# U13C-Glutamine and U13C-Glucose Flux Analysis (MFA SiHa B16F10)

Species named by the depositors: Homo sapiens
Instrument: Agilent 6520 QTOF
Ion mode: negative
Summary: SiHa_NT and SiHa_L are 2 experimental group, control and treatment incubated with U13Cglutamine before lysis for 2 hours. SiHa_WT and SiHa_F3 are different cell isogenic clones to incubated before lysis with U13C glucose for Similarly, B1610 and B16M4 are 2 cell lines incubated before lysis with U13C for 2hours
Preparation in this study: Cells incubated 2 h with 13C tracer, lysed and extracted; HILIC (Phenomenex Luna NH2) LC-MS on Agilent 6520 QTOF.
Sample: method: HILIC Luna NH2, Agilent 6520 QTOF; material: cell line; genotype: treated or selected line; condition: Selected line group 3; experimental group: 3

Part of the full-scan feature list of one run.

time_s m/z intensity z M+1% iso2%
937 234.071 1.7e3 - - -
937 566.108 1.5e3 1 42 -
937 279.096 1.4e3 - - -
937 436.156 1.3e3 - - -
937 220.887 1.2e3 - - -
937 359.122 1.1e3 - - -
938 219.066 2.8e3 - - -
938 187.084 2.2e3 - - -
938 509.058 1.9e3 - - -
938 260.088 1.7e3 - - -
938 561.074 1.2e3 - - -
939 193.032 4.1e3 - - -
939 204.052 3.1e3 - - -
939 577.051 2.0e3 1 27 -
939 253.017 1.6e3 - - -
939 224.022 1.5e3 - - -
939 163.051 1.4e3 - - -
939 387.966 1.3e3 - - -
939 444.967 1.2e3 1 39 -
940 161.045 3.5e3 - - -
940 544.126 2.6e3 - - -
940 149.037 1.9e3 - - -
940 529.044 1.8e3 1 24 -
940 309.984 1.8e3 - - -
940 251.007 1.7e3 - - -
940 129.020 1.6e3 - - -
940 177.039 1.5e3 - - -
941 539.093 2.7e3 1 31 21
941 208.028 2.5e3 - - -
941 144.067 1.7e3 - - -
941 261.008 1.4e3 - - -
942 147.030 4.6e3 1 18 -
942 562.134 1.5e3 1 36 -
942 154.086 1.5e3 - - -
942 409.952 1.2e3 - - -
943 253.995 1.7e3 - - -
943 260.091 1.4e3 - - -
943 124.008 1.3e3 - - -
944 70.058 3.1e3 - - -
944 328.989 2.0e3 - - -
